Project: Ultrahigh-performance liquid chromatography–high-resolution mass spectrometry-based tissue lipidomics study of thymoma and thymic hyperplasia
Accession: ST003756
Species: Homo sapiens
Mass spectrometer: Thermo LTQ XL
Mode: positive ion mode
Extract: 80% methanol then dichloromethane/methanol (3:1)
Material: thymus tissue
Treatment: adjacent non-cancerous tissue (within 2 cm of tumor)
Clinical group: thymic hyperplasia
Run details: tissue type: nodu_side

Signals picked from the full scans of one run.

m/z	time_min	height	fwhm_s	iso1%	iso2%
812.614	13.91	1.4e4	13	50	-
617.509	13.95	1.8e4	12	38	-
430.407	13.96	1.8e4	44	-	-
806.603	13.98	3.1e4	11	47	11
358.367	13.98	2.8e4	41	-	-
330.336	13.98	2.8e4	79	-	-
384.346	14.00	4.6e4	29	-	-
624.628	14.03	9.2e4	10	31	4
530.346	14.05	1.7e4	86	-	-
531.531	14.05	1.6e4	29	-	-
552.570	14.05	1.4e4	9	33	-
786.599	14.05	1.3e4	71	-	-
780.589	14.07	5.8e4	10	41	-
113.107	14.09	1.0e5	19	-	-
1134.784	14.09	2.8e4	10	62	28
544.455	14.09	1.3e4	24	-	-
826.667	14.10	1.1e5	11	44	-
429.404	14.10	1.1e5	79	-	-
115.122	14.10	6.2e4	24	-	-
798.599	14.10	5.2e4	8	46	10
708.510	14.10	3.0e4	26	49	12
828.689	14.12	3.3e4	8	39	-
760.583	14.12	3.1e4	17	47	-
824.614	14.12	3.0e4	9	38	12
623.644	14.14	1.0e5	7	33	5
436.341	14.14	1.0e5	49	15	-
516.424	14.14	1.9e4	21	23	-
832.617	14.14	1.5e4	7	53	-
692.617	14.15	5.6e4	6	39	8
682.596	14.15	2.7e4	8	36	14
656.581	14.15	2.2e4	10	42	-
643.525	14.15	1.5e4	16	-	-
664.586	14.17	6.6e4	7	36	6
595.612	14.19	1.0e5	5	28	-
630.617	14.19	2.2e4	7	38	-
716.637	14.19	1.4e4	6	40	-
883.644	14.24	7.1e4	11	47	11
813.544	14.24	2.3e4	9	-	-
813.410	14.24	1.2e4	9	80	-
813.630	14.25	6.1e4	9	50	-
